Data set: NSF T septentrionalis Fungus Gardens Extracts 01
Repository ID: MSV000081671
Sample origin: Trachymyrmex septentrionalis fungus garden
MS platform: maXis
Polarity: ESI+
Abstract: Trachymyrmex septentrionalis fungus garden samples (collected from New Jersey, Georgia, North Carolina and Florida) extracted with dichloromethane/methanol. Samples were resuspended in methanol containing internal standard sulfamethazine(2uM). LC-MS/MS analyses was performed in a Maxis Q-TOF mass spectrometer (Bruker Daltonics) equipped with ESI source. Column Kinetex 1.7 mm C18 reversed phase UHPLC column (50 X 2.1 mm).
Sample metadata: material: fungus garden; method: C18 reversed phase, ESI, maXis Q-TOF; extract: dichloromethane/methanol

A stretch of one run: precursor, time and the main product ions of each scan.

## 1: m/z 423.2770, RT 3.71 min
<masses>178.0632 194.0748 210.1150 228.0670 233.0712 245.1650 254.9854 268.1929 273.0352 276.0446 285.0771 296.1086 303.1084 305.1239 309.2004 311.1901 328.0407 331.1384 347.1678 403.2047 403.7129 409.1714</masses>
<heights>31.93 37.26 40.31 34.23 48.29 34.59 32.69 47.53 36.50 29.27 31.93 40.67 53.61 34.23 39.55 29.66 38.79 48.66 31.18 100.00 55.91 43.73</heights>

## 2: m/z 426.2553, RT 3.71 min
<masses>177.1088 193.0653 212.1552 218.0490 231.1448 240.1145 261.1308 262.1230 277.0947 285.1461 288.7357 306.1609 327.2017 343.1403 344.1360 346.0242 363.2077 386.9610 388.0582 403.7153 404.0997 404.2115</masses>
<heights>51.69 55.61 47.76 47.18 48.31 49.45 49.45 100.00 60.12 46.08 47.18 62.94 57.30 64.04 56.19 44.94 51.69 50.55 48.86 100.00 48.31 69.10</heights>

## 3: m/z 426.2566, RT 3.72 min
<masses>174.0706 197.1346 212.0825 225.0934 234.0290 243.1251 254.1414 255.1424 269.1005 279.0438 281.1721 289.1164 311.0763 312.0872 321.1277 329.0635 331.1392 350.1906 372.1893 384.7378 391.1986 392.2039</masses>
<heights>90.08 73.77 60.28 92.92 65.27 100.00 65.27 53.88 80.11 58.13 60.28 56.03 60.96 59.55 64.53 58.87 59.55 87.93 60.96 73.03 89.35 55.33</heights>

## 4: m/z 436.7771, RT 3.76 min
<masses>177.1152 199.0883 208.0876 247.0825 251.0109 261.1234 276.0907 286.0334 287.0555 288.0620 290.0728 297.0627 305.2396 309.2109 310.0531 310.0992 339.0526 339.2218 346.0128 379.1107 393.0133 418.1952</masses>
<heights>59.03 57.81 45.19 48.19 50.00 43.38 67.48 48.19 100.00 50.00 41.58 45.78 43.38 47.00 41.58 44.58 41.58 47.58 59.62 43.38 72.27 50.00</heights>

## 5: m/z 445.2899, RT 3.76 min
<masses>195.1557 223.0923 245.1482 247.0867 248.0043 249.1171 260.0556 262.1248 271.0642 271.1201 277.0997 283.1132 283.1706 284.8277 314.1234 342.0865 359.0298 371.2316 372.1847 426.0688 429.1872 436.9241</masses>
<heights>41.48 34.11 42.63 45.34 40.31 39.92 39.92 100.00 47.68 32.57 68.21 33.33 38.38 40.31 31.01 32.18 32.57 39.53 45.34 32.18 43.41 31.79</heights>

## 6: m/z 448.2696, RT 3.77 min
<masses>178.1172 189.0921 189.1264 213.1276 225.1227 240.1188 243.1295 243.9853 259.0850 259.2160 271.0640 275.0993 275.9612 314.0916 325.1054 331.1104 334.2143 339.2272 383.1392 425.2394 435.2201 436.2445</masses>
<heights>33.07 37.79 34.26 51.19 37.79 44.88 32.68 37.79 34.65 33.07 32.68 35.44 40.18 35.05 33.47 37.40 49.23 43.30 38.21 100.00 74.04 34.65</heights>

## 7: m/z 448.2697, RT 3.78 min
<masses>179.1142 187.1122 218.1013 237.1538 245.1329 257.0749 277.0993 288.0690 289.2084 293.1050 315.0584 342.0954 347.1484 353.2143 360.9442 364.2180 367.2151 415.2632 425.7266 431.1481 437.2482 448.2692</masses>
<heights>41.30 36.70 39.91 44.94 39.91 33.02 100.00 45.40 63.77 40.37 33.02 29.35 42.19 70.15 32.11 37.16 34.41 34.84 78.89 43.12 81.67 41.30</heights>

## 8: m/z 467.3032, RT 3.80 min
<masses>177.1183 207.0524 221.1390 229.0811 240.1112 251.0787 287.1491 299.0625 311.0634 311.2015 313.1985 322.1273 339.0100 346.1041 349.1743 353.9031 363.8268 378.0971 407.0793 433.1803 447.0144</masses>
<heights>100.00 35.28 49.10 47.31 39.28 29.91 26.78 31.69 32.59 38.84 26.34 27.69 41.53 25.90 29.91 34.81 41.53 35.72 33.47 37.50 37.06</heights>

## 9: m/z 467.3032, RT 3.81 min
<masses>209.0787 221.1420 233.0791 239.1459 245.1241 249.0983 262.1164 262.9283 274.9839 282.8545 309.0725 333.0034 337.1754 343.1531 347.1614 359.0849 368.1933 376.2061 377.0587 393.9093 411.0951 447.2480</masses>
<heights>56.79 65.58 92.82 59.18 75.98 52.00 72.80 55.18 66.41 87.99 68.02 83.98 54.39 100.00 80.81 60.01 55.18 58.40 56.01 60.01 91.21 60.79</heights>

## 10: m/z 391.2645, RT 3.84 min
<masses>265.2638 266.2497 267.2512</masses>
<heights>12.92 100.00 16.37</heights>

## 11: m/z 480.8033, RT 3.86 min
<masses>181.0459 221.1410 240.1035 247.0708 253.0932 267.1067 305.0220 325.1160 332.0457 349.1441 362.1493 379.2439 403.1696 404.1246 419.1030 419.2229 425.0053 427.0871 464.2660 477.7027 479.2243 479.2628</masses>
<heights>47.83 82.18 53.03 36.52 33.91 36.08 41.31 37.40 40.43 37.82 41.75 44.78 33.91 33.47 39.99 100.00 46.53 33.47 37.40 33.91 39.99 45.65</heights>

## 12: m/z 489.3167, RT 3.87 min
<masses>175.0982 178.1341 188.1072 199.1268 219.1243 265.1607 278.1066 284.1382 298.0817 329.1143 341.0418 364.1263 367.0548 392.1471 395.1979 424.1527 428.7329 447.7458 451.3088 469.2712 469.7483 486.3628</masses>
<heights>80.57 64.45 43.90 42.77 46.12 73.34 53.91 100.00 38.89 47.78 38.33 38.33 53.91 38.33 51.12 62.21 37.23 48.88 43.90 50.54 96.09 43.33</heights>

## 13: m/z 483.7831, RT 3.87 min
<masses>211.1434 219.0361 225.0043 233.0733 239.1801 263.0803 270.9940 287.1479 310.2003 313.0883 323.0861 325.1642 343.0569 387.7197 391.2053 393.2057 402.0566 406.7998 435.2184 463.0117 465.0549 479.5042</masses>
<heights>63.13 59.03 54.10 68.85 75.39 59.03 68.85 65.58 95.90 53.27 71.29 85.25 52.44 100.00 61.47 58.20 95.90 59.81 90.19 52.44 71.29 54.10</heights>

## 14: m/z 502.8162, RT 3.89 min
<masses>175.0956 194.1388 221.1397 224.1434 228.1060 249.1690 250.1509 281.1135 285.9977 295.1694 299.1051 311.0515 316.1551 331.0790 372.1922 373.1879 375.1818 389.1043 394.1882 465.0088 469.7719 500.3165</masses>
<heights>37.06 36.33 100.00 39.21 33.45 27.34 28.05 37.77 39.21 26.61 41.02 28.42 37.40 55.03 28.78 35.62 30.22 27.71 32.74 33.11 29.13 27.71</heights>

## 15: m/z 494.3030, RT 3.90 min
<masses>177.1109 181.0984 199.1270 222.9548 245.0640 262.1249 297.1047 304.0480 311.0447 318.9934 328.0363 329.2211 336.1830 381.1519 423.2520 445.0724 448.8907 454.0139 466.2663 491.2091 491.2593 491.7583</masses>
<heights>37.62 49.05 42.88 44.78 39.06 47.16 41.44 39.55 41.94 38.11 47.16 54.77 49.54 45.72 40.01 41.94 45.27 40.01 42.39 48.11 100.00 85.76</heights>

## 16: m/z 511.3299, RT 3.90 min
<masses>199.1284 218.0993 228.0641 234.1342 239.1576 240.0407 247.9472 287.1455 288.1563 316.0704 327.0527 327.2204 347.1733 371.2359 394.7416 419.2268 420.2224 442.4818 453.2644 457.2820 463.2757 491.2850</masses>
<heights>70.46 61.91 55.66 64.21 54.54 63.09 51.12 56.25 54.54 50.00 52.83 53.96 48.29 48.29 72.71 100.00 50.00 50.00 73.88 55.13 51.12 64.21</heights>

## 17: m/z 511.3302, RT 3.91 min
<masses>177.1176 199.0983 200.1669 221.1361 226.9881 239.0864 239.1557 248.0942 269.1276 283.1743 315.0646 317.0580 318.2341 391.1898 397.1577 400.8106 436.2292 441.8498 463.2447 479.2477 491.7721</masses>
<heights>100.00 37.45 44.21 65.72 43.82 31.08 39.45 30.27 33.06 29.88 31.47 31.47 36.25 32.67 33.86 31.08 34.25 30.27 37.45 36.25 39.04</heights>

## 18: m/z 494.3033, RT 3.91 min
<masses>210.0811 216.1267 219.0713 231.0689 261.0638 266.9733 273.0988 279.0519 284.0463 284.1447 292.9643 306.0972 313.2020 325.0930 338.9948 350.6801 419.2193 424.0697 439.2410 475.2775 491.2701 491.7612</masses>
<heights>60.85 68.70 65.21 79.11 70.45 97.36 90.40 62.61 66.09 92.16 66.09 88.71 77.42 81.74 64.33 85.19 64.33 83.50 73.90 85.19 87.83 100.00</heights>

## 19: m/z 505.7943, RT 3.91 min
<masses>166.0822 188.0986 195.1210 236.9988 281.1909 283.0987 287.1714 289.1522 300.0400 307.0402 307.0646 321.2360 333.0779 337.2086 375.1210 381.2446 404.2269 463.2548 470.2219 472.1681 503.2513 503.3259</masses>
<heights>87.35 79.35 100.00 66.65 58.01 56.01 67.33 98.00 56.69 66.65 75.98 52.69 54.00 83.98 60.01 72.66 72.66 64.01 56.69 70.65 62.01 54.00</heights>

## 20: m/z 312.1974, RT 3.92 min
<masses>170.0707 171.0759 185.0959 195.0825 198.0694 206.1546 213.0923 214.0948</masses>
<heights>2.43 2.24 12.32 7.82 6.46 2.85 100.00 12.16</heights>

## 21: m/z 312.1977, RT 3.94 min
<masses>170.0736 185.0973 195.0816 198.0677 213.0924 214.0957</masses>
<heights>2.25 9.94 10.02 5.42 100.00 16.77</heights>

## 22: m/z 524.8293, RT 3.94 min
<masses>174.0672 177.1120 213.0932 219.1182 221.1418 246.0763 269.0440 295.1929 312.2047 315.1807 339.1883 375.0936 390.1934 391.1866 399.0947 417.2685 419.2487 448.1837 484.8950 508.2294 510.2153 523.2674</masses>
<heights>53.42 71.58 61.77 58.84 100.00 47.07 38.72 37.26 42.16 55.86 42.65 41.67 34.30 43.14 49.02 50.98 33.81 42.65 38.72 38.23 33.81 64.21</heights>

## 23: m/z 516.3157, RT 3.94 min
<masses>177.1096 239.1615 263.0702 263.9979 267.9272 270.1488 283.0943 311.0543 365.0150 379.2040 395.0703 408.1413 412.9034 430.2751 438.2422 453.0152 462.2642 474.3755 479.2621 513.2852 513.3274 513.7816</masses>
<heights>36.12 35.72 55.53 35.72 31.74 29.37 32.53 32.14 37.70 33.33 34.12 42.47 34.12 39.67 36.91 32.93 47.21 33.33 36.51 84.54 35.33 100.00</heights>

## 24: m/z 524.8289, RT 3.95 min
<masses>168.0424 203.1107 210.1369 213.0901 221.1454 232.1212 239.0980 249.1186 263.1611 269.1553 281.0992 295.0346 312.1957 333.1493 333.2127 351.1658 362.0630 422.2830 424.4644 447.2318 454.0841 523.2701</masses>
<heights>37.28 35.52 44.29 64.01 39.92 44.29 40.36 39.48 36.84 38.16 40.36 40.80 100.00 36.84 48.68 36.84 37.28 35.08 49.56 38.16 37.72 43.43</heights>

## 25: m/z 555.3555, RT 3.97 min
<masses>195.1260 199.1318 213.0959 221.1385 262.1839 297.1170 312.1993 325.2119 353.0600 353.2189 354.0529 357.2463 375.1588 376.7190 383.0758 439.2361 441.2741 443.1112 455.0750 480.2607 525.1711 551.3004</masses>
<heights>34.62 35.38 38.84 61.91 36.91 37.30 100.00 37.30 35.38 69.63 42.31 38.45 39.99 44.24 34.62 61.91 36.16 35.38 35.01 36.55 37.30 39.99</heights>

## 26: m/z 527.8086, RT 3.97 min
<masses>180.0720 203.0263 218.1303 243.1032 266.0006 306.1861 318.1688 319.0961 327.2197 340.9122 356.0940 371.0427 380.9370 391.2007 416.1473 421.0054 431.0766 451.6740 474.2187 481.2738 525.3094 526.1767</masses>
<heights>47.02 48.12 45.41 44.34 44.87 47.56 44.34 41.09 41.63 47.02 44.34 49.19 39.99 39.99 40.55 61.08 53.52 39.99 50.83 52.44 100.00 39.99</heights>

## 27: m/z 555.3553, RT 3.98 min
<masses>177.1168 188.1024 200.1030 221.1378 223.1527 232.1325 239.1508 243.0843 265.1609 304.0798 305.1673 321.6674 321.9461 327.1296 327.2123 337.1700 344.1244 349.1927 381.1983 396.8963 412.7602 507.2781</masses>
<heights>53.37 20.43 20.80 100.00 24.23 20.25 28.20 19.90 26.05 16.09 27.66 26.76 17.54 18.44 17.36 23.51 17.54 16.82 20.80 15.92 18.63 18.98</heights>

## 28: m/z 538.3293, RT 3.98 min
<masses>177.1093 178.1239 211.1499 213.0893 219.0152 252.1472 309.9736 312.2003 325.2136 330.0442 336.8913 349.9533 353.2125 372.0602 419.2210 449.1968 460.2451 463.0799 508.3117 516.4976 535.2852 535.7868</masses>
<heights>42.45 36.33 27.34 70.13 30.57 30.22 35.96 45.33 29.85 28.41 32.73 33.45 29.13 28.78 33.08 29.50 29.85 34.89 35.96 34.89 100.00 43.54</heights>

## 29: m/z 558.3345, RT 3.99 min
<masses>177.1163 188.1017 221.1384 222.1468 277.1140 305.1535 309.1854 312.2022 327.2271 337.1047 343.0894 349.1854 375.2003 391.1942 419.2270 435.2197 507.2877 509.2149 523.2848 525.2779 526.3011</masses>
<heights>51.07 53.25 100.00 39.79 34.96 31.73 46.25 28.77 31.46 34.96 29.57 32.53 28.23 36.82 45.96 56.21 39.25 29.30 31.46 36.82 55.64</heights>

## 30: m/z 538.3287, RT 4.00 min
<masses>180.1430 201.9215 243.1793 280.1467 291.1885 348.0615 348.2743 349.1837 351.2349 375.2239 382.0730 417.0526 426.2675 433.0543 433.2066 452.0575 465.0608 489.2760 524.7283 535.2966 535.7861 536.2853</masses>
<heights>53.98 55.19 66.25 47.85 69.91 50.29 76.05 51.53 45.40 73.63 52.74 44.16 51.53 52.12 55.19 60.71 55.19 52.12 76.64 89.56 100.00 76.05</heights>

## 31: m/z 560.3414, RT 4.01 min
<masses>166.0908 168.1125 221.1401 227.1174 282.0976 287.1546 288.1121 297.9500 299.0596 303.1460 307.9530 315.0921 371.1830 400.0895 405.0345 418.1881 463.2429 479.9626 482.0856 557.2971 557.8231 558.3025</masses>
<heights>43.40 29.89 57.75 26.73 24.71 29.59 23.56 26.14 23.27 31.60 27.01 27.30 25.29 25.00 27.30 27.58 27.88 26.14 23.86 100.00 45.98 51.14</heights>

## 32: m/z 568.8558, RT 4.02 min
<masses>196.0896 221.1359 241.1794 245.1305 249.0710 250.0880 251.0856 265.1634 269.1764 284.1471 327.2030 329.1622 337.1992 391.1987 393.8823 411.1729 424.4774 437.7048 451.1446 472.9547 479.2409 490.1953</masses>
<heights>52.83 43.68 61.13 43.24 100.00 44.97 45.85 52.83 42.36 61.57 75.54 53.71 48.05 44.97 48.46 46.29 49.78 43.24 63.77 47.17 50.63 44.12</heights>

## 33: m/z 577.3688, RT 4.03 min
<masses>168.1067 177.1130 185.0806 221.1413 283.1742 293.1538 309.1851 337.1042 348.1689 357.1667 371.2372 375.2042 419.2224 420.4497 464.2497 481.2544 485.0162 497.1752 497.2346 503.1307 525.8812 568.7358</masses>
<heights>35.64 85.11 51.56 100.00 40.82 34.25 41.53 49.49 36.67 34.59 34.94 53.61 50.54 37.04 33.23 37.04 42.21 31.84 37.38 36.33 34.25 34.59</heights>

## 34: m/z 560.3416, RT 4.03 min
<masses>177.1155 222.9933 249.0794 254.9771 265.0993 268.1331 274.1357 283.1103 317.2024 321.1632 341.8146 349.0731 352.2259 356.0247 369.0229 370.1499 393.8708 414.2717 415.9046 430.1047 495.3324 513.2672</masses>
<heights>76.12 52.27 50.59 46.61 100.00 54.54 48.88 50.59 46.02 65.92 48.88 61.38 52.27 71.58 55.13 57.40 46.61 50.59 51.15 49.44 72.76 56.84</heights>

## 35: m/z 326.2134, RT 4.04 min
<masses>165.0852 171.0104 185.1006 191.0703 195.0474 195.0807 196.0882 205.0314 205.0665 213.0922 214.0980 229.0420 243.0602 245.0524 265.1056 268.1476 276.0410 278.0390 288.9636 289.1024 289.2081 299.0849</masses>
<heights>4.57 5.29 21.46 4.03 4.75 9.67 4.87 4.33 5.17 100.00 12.26 6.37 28.78 5.71 6.25 4.21 4.15 5.05 4.09 4.27 3.97 4.27</heights>

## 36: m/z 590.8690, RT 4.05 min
<masses>177.1129 188.1039 210.1134 237.1083 239.1431 241.1251 243.1520 265.1623 284.1483 298.0578 316.8908 327.1196 328.2087 339.0661 346.1748 371.0082 371.2203 376.0706 431.1045 479.2523 491.7513 506.9869</masses>
<heights>100.00 22.78 25.12 30.88 34.30 22.51 36.38 38.48 30.10 30.10 24.61 29.83 22.78 26.95 24.34 25.12 30.37 23.30 24.08 27.22 29.32 27.22</heights>

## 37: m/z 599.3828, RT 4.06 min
<masses>177.1135 210.1261 219.1205 221.1395 235.1386 238.1720 243.1188 265.1071 265.1672 287.1735 293.1724 337.1061 349.1901 356.7064 362.1999 371.2207 393.2043 394.2954 397.2526 464.2664 520.8989 523.2566</masses>
<heights>100.00 13.78 11.02 30.54 13.01 13.56 10.03 13.67 12.35 11.91 14.55 20.51 12.68 13.01 11.25 16.65 14.33 12.13 14.33 10.58 12.68 10.91</heights>

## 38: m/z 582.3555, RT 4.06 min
<masses>195.1224 199.1230 265.1097 294.1536 309.0334 310.1969 320.1022 332.9521 334.1544 337.1128 340.2195 349.2022 356.1089 425.0562 431.0502 448.0715 494.5563 524.3810 532.5538 566.2007 579.3010 579.3505</masses>
<heights>70.14 88.80 80.62 86.56 71.63 71.63 62.68 84.35 66.41 76.89 65.69 64.93 83.59 100.00 75.36 83.59 90.33 64.16 76.89 67.90 94.06 73.16</heights>

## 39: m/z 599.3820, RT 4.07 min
<masses>177.1122 177.1392 195.1167 198.9693 199.1270 221.1360 288.1220 299.0768 325.1464 344.2365 354.1279 354.1922 360.1405 375.2053 381.1035 384.1795 406.1983 418.9618 443.1101 481.2733 551.3310 596.2188</masses>
<heights>49.58 23.30 26.29 31.18 29.81 100.00 26.83 25.76 30.35 23.30 27.10 27.64 26.56 41.46 24.93 24.66 24.39 26.56 29.00 25.46 27.64 24.39</heights>

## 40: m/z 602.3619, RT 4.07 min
<masses>166.0897 175.0956 177.1108 261.9617 269.9982 284.1775 301.0771 305.1580 313.9591 339.0511 343.0120 353.2263 415.2455 419.2279 437.2355 480.1970 483.1543 494.0374 523.0904 525.2947 553.0559 559.9752</masses>
<heights>34.95 37.18 75.14 36.82 38.31 31.99 43.50 37.93 40.16 40.91 32.72 55.42 36.44 32.36 33.84 43.89 37.18 37.93 35.33 100.00 37.18 37.18</heights>

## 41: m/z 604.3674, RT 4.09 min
<masses>166.0932 177.1099 178.1162 219.1300 243.1020 306.1434 337.1786 343.1512 360.1459 361.9346 363.1124 365.1873 403.1265 423.1125 426.5072 471.1306 551.2940 589.2664 601.2542 601.3257 601.8358 602.3333</masses>
<heights>27.28 34.75 30.22 45.14 29.89 29.89 32.16 25.00 29.55 27.61 34.11 29.89 35.41 31.83 33.78 30.86 39.63 27.61 30.86 100.00 52.96 53.93</heights>

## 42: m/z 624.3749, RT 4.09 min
<masses>177.1100 188.0965 188.1340 199.1268 219.1267 221.1404 283.1714 287.1465 306.1604 309.1837 327.2053 331.0808 435.2368 526.3041 550.6786 551.3168 567.2966 569.3044 613.3397 622.0319</masses>
<heights>53.37 24.54 17.97 15.55 34.96 68.16 30.10 16.98 14.98 28.81 15.26 14.83 15.69 16.55 14.83 16.26 25.95 18.69 19.97 100.00</heights>

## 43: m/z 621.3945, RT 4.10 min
<masses>177.1139 199.0957 215.0906 221.1391 266.1721 283.1811 309.1877 309.2070 331.1882 337.2056 414.2761 415.2598 433.1526 439.1057 442.0887 456.1348 481.2688 483.1319 523.2813 613.3641 618.1260 619.1322</masses>
<heights>90.53 34.11 26.66 100.00 25.12 41.28 53.61 38.96 24.10 26.15 26.93 26.15 31.27 27.69 25.90 25.63 26.15 31.03 23.33 27.44 67.97 27.17</heights>

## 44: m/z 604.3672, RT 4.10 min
<masses>177.1141 266.1181 307.0824 307.1539 311.2550 322.1744 343.9079 349.1093 358.0636 400.9720 412.2892 414.9715 442.9859 457.6525 462.0944 482.0587 513.1638 534.8317 569.3301 572.2986 585.2950 601.3164</masses>
<heights>100.00 35.66 56.51 34.28 33.34 41.68 32.43 34.28 34.28 38.45 37.04 44.45 31.96 48.17 35.66 38.45 37.98 34.72 48.62 33.34 32.87 38.45</heights>

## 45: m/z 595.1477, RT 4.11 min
<masses>187.1079 188.1161 191.0701 211.1536 225.1151 231.0245 268.0696 287.0562 288.0588 291.0897 329.0112 329.0611 344.1216 348.9575 353.0691 393.1855 448.7270 476.1051 500.1230 557.2866 561.2138 592.1212</masses>
<heights>5.72 5.35 4.85 7.46 4.91 6.90 4.79 100.00 28.17 11.32 5.54 5.97 5.41 5.97 5.66 5.60 5.60 5.10 5.72 5.66 6.47 5.47</heights>

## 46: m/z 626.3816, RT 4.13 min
<masses>166.0916 177.1104 223.1652 236.1200 261.0053 376.9518 380.1451 383.2102 410.8872 432.4009 434.8223 452.9273 469.2007 488.1773 555.2170 570.1190 572.1802 605.0257 606.1609 623.3503 623.8370 624.3483</masses>
<heights>44.80 87.41 39.89 41.53 44.80 39.34 41.53 40.98 39.89 46.99 39.89 47.52 56.30 42.08 56.30 56.30 44.27 47.52 39.89 81.40 41.53 100.00</heights>

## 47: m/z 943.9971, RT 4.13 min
<masses>208.8549 298.1093 364.0981 372.9817 416.9545 458.9745 475.0477 501.0942 503.1355 547.1809 592.1422 599.1195 616.1168 654.1103 678.4741 722.1763 738.3825 764.5134 789.9985 845.9924 853.0092 943.9987</masses>
<heights>13.56 15.37 14.10 14.65 15.92 18.98 23.14 14.10 15.73 14.28 13.93 15.37 18.81 18.44 20.62 15.92 15.55 13.75 16.09 14.28 15.55 100.00</heights>

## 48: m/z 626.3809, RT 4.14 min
<masses>219.1173 223.1385 287.0492 301.0812 317.0635 318.0674 333.1433 357.0461 396.0642 411.0420 440.2133 441.2711 457.9605 493.0212 514.5482 528.1964 547.2084 557.9642 585.2808 602.0146 623.0509 624.8688</masses>
<heights>60.51 66.65 88.42 56.47 50.32 78.23 53.72 97.25 61.21 100.00 78.23 48.98 54.42 48.28 72.79 49.65 61.21 87.72 50.32 57.81 61.91 48.98</heights>

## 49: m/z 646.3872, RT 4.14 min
<masses>177.1092 179.1206 188.1038 210.1130 213.0934 221.1365 222.1448 232.1279 299.0523 308.0506 319.9277 341.1741 349.0287 365.0962 405.1362 419.0871 444.9640 492.7691 497.9240 508.0376 535.9343 551.3361</masses>
<heights>43.55 27.68 100.00 27.95 22.59 27.14 22.86 26.89 46.79 24.19 22.32 25.00 28.49 24.19 22.05 22.32 26.35 23.92 22.86 23.92 30.65 37.10</heights>

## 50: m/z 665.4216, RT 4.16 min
<masses>177.1137 188.1080 195.0661 203.1333 219.1177 221.1400 265.1613 309.1969 353.2227 369.3137 371.2257 389.1809 408.2149 415.2554 419.2326 466.4376 469.1836 479.2414 484.3037 525.1683 529.6801 611.3138</masses>
<heights>47.53 40.48 14.84 14.09 15.75 100.00 19.04 20.84 15.14 15.59 15.89 19.49 13.79 40.04 14.39 15.89 21.59 26.68 24.74 16.19 18.44 17.24</heights>

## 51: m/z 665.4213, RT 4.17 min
<masses>177.1114 178.1155 188.0988 221.1404 222.1425 239.1480 243.1599 265.1591 266.1621 283.1794 299.1244 309.1882 327.2024 346.1064 353.2057 397.2612 405.3387 423.7274 499.1080 525.2932 635.3799 663.3028</masses>
<heights>62.89 17.61 21.24 100.00 16.75 18.82 25.22 35.06 16.41 17.61 16.75 24.35 66.50 18.14 16.93 20.03 17.96 21.77 17.10 22.28 18.65 18.82</heights>

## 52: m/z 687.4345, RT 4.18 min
<masses>175.1006 177.1099 188.1052 203.1306 213.0962 219.1260 221.1405 232.1307 243.1394 283.1750 309.1906 333.1983 341.0337 371.2166 397.2480 401.1212 485.3036 505.9819 518.1382 553.8737 569.3130 611.3300</masses>
<heights>17.86 35.03 39.97 19.04 17.52 31.98 100.00 17.52 16.66 25.85 25.00 24.49 20.24 16.66 23.65 18.03 17.00 17.52 16.83 21.25 22.28 17.86</heights>

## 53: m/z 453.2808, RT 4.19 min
<masses>177.1083 186.0094 221.1418 237.0897 266.1131 295.1845 331.1816 343.0081 347.1703 351.0633 388.9549 419.2057 438.2243</masses>
<heights>100.00 75.20 71.51 82.54 89.87 73.36 92.62 94.42 83.44 76.10 77.05 85.28 84.38</heights>

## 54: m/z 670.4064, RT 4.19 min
<masses>187.0159 241.1384 312.8401 352.2299 352.3111 363.2137 409.0923 421.1153 428.0130 429.1415 439.3253 452.0281 475.1773 487.0917 529.5791 551.3000 561.3115 576.5018 591.3081 615.0948 624.2740 667.8665</masses>
<heights>94.41 78.56 69.85 84.10 76.15 65.84 64.25 68.26 90.46 83.33 73.79 65.08 71.44 69.85 81.74 80.92 69.02 76.97 73.03 100.00 67.43 90.46</heights>

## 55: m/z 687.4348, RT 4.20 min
<masses>188.1091 190.1230 199.1242 219.1183 221.1396 232.1302 243.1493 265.1637 281.1758 327.2034 349.1889 354.2281 371.2308 393.2133 394.7198 397.2518 441.2647 529.3448 560.9575 567.3022 625.1468 683.4148</masses>
<heights>25.42 23.75 35.16 38.23 54.64 31.13 42.29 100.00 23.28 38.48 41.09 28.27 37.28 47.51 23.03 40.14 26.37 31.13 25.17 27.32 33.01 24.71</heights>

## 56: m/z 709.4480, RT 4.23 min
<masses>177.1099 179.1293 188.1048 199.1199 210.1236 219.1396 221.1360 265.1665 294.1488 299.0605 309.1902 317.1213 371.2388 397.0834 415.2518 453.0455 480.2176 501.0638 522.1276 530.3310 557.2483 652.9545</masses>
<heights>100.00 23.63 20.40 24.04 20.20 20.40 54.15 22.63 18.18 48.07 37.77 19.19 20.40 20.00 25.05 23.84 22.83 18.18 19.80 20.81 24.44 24.65</heights>

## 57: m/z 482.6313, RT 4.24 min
<masses>166.0916 177.1208 183.1199 240.1173 249.1080 283.1758 309.1877 327.2033 393.2105 437.2381 460.2531</masses>
<heights>82.06 76.06 70.05 79.02 70.05 70.05 65.27 75.46 100.00 65.27 76.65</heights>

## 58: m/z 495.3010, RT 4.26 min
<masses>177.1144 283.1768 337.1734 353.1987 419.2294 437.2396 461.9311 468.2419 469.7450 482.2717 491.2680</masses>
<heights>100.00 41.11 39.38 49.49 45.65 47.73 37.99 39.72 38.33 36.94 60.99</heights>

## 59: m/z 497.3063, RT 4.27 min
<masses>222.1457 262.0895 281.1033 349.1856 350.9617 375.1976 393.2162 415.2546 417.0554 424.4716 441.2593 479.2480 481.2633 494.2366</masses>
<heights>55.17 53.77 57.99 57.08 56.13 50.46 100.00 57.08 53.77 55.17 53.77 52.36 86.34 76.41</heights>

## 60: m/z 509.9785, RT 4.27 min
<masses>305.1599 331.1753 350.1772 393.2244 451.4896 463.2537 479.2607 481.2611 493.2596</masses>
<heights>60.60 68.75 100.00 76.07 61.38 52.10 52.88 81.10 51.76</heights>
